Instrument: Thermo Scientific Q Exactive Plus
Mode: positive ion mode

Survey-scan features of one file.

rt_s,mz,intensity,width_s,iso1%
793,426.357,3.3e6,4,26
793,311.167,1.1e6,3,-
793,365.320,5.7e5,3,-
793,415.320,4.2e6,3,30
793,397.310,1.2e6,3,-
793,536.371,5.0e5,4,73
795,279.231,2.8e6,2,-
796,367.167,1.3e6,9,-
797,100.075,1.6e6,7,-
797,85.101,4.2e6,5,-
797,313.248,3.6e6,5,-
797,310.178,3.4e6,5,-
797,97.424,2.4e6,5,-
797,317.279,2.4e6,5,-
797,95.085,1.9e6,5,-
797,135.857,1.8e6,5,-
797,271.745,1.8e6,5,-
797,93.339,1.7e6,5,-
797,144.065,1.7e6,5,-
797,89.047,1.5e6,5,-
797,183.174,1.3e6,5,-
797,117.042,7.3e5,5,-
797,86.097,5.8e5,9,-
798,737.500,3.0e6,5,-
798,109.101,1.7e6,5,-
798,649.412,1.6e6,5,-
798,81.070,1.2e6,5,-
799,868.570,3.3e6,6,63
799,97.425,1.8e6,5,-
800,644.457,2.9e6,5,-
800,408.194,1.5e6,11,-
800,187.126,9.7e5,37,-
800,204.601,4.1e6,5,25
800,518.320,1.9e6,3,-
800,602.428,7.5e5,4,-
800,498.282,5.9e5,4,-
801,424.326,3.9e6,3,-
801,468.352,2.8e6,3,33
801,580.415,1.5e6,4,57
801,366.285,8.4e5,2,-
801,385.305,5.5e5,5,-
801,746.523,5.1e5,3,-
802,638.186,4.0e6,3,-
802,380.300,3.9e6,2,21
802,92.037,1.9e6,45,-
802,558.402,1.4e6,5,65
802,708.575,1.4e6,11,-
802,363.273,1.4e6,2,-
802,643.141,1.3e6,3,-
802,621.159,1.3e6,3,-
802,336.274,1.1e6,3,-
802,274.274,9.1e5,34,-
802,142.026,7.6e5,23,-
802,385.256,6.7e5,2,-
802,672.452,5.9e5,2,-
802,225.114,5.4e5,4,-
802,858.613,5.0e5,5,-
803,114.091,4.4e6,8,-
803,358.367,1.5e6,4,28
803,454.388,6.3e5,2,-
803,319.248,6.1e5,3,-
803,702.498,5.2e5,4,-
803,99.013,5.2e5,4,-
804,154.990,3.6e6,28,4
804,536.388,1.4e6,5,44
804,297.242,8.9e5,4,-
804,588.405,5.6e5,6,-
804,97.514,5.5e5,16,-
804,113.963,2.7e6,31,-
804,413.373,1.7e6,2,29
804,99.512,1.4e6,17,-
804,514.376,1.3e6,6,78
804,471.339,1.1e6,4,44
804,431.311,8.0e5,3,-
805,492.363,1.2e6,6,69
805,587.401,7.9e5,7,39
805,110.521,7.5e5,6,-
805,207.190,6.1e5,3,-
805,609.417,5.4e5,4,48
806,658.472,2.2e6,6,36
806,449.326,2.1e6,3,47
806,570.384,1.1e6,6,29
807,427.313,4.2e6,3,45
807,470.350,1.5e6,6,49
807,730.529,1.0e6,7,46
807,144.982,2.9e6,94,-
807,792.566,2.0e6,3,46
807,405.300,1.7e6,2,-
807,357.056,1.1e6,3,31
807,599.115,1.1e6,3,-
807,336.543,1.0e6,3,38
807,448.337,7.6e5,6,59
807,110.522,7.2e5,7,-
807,565.392,5.8e5,4,56
807,577.133,5.8e5,3,-
808,433.177,3.5e6,3,26
808,235.169,2.6e6,3,-
808,204.138,8.8e5,2,-
808,543.378,5.2e5,4,66
809,748.540,3.9e6,3,41
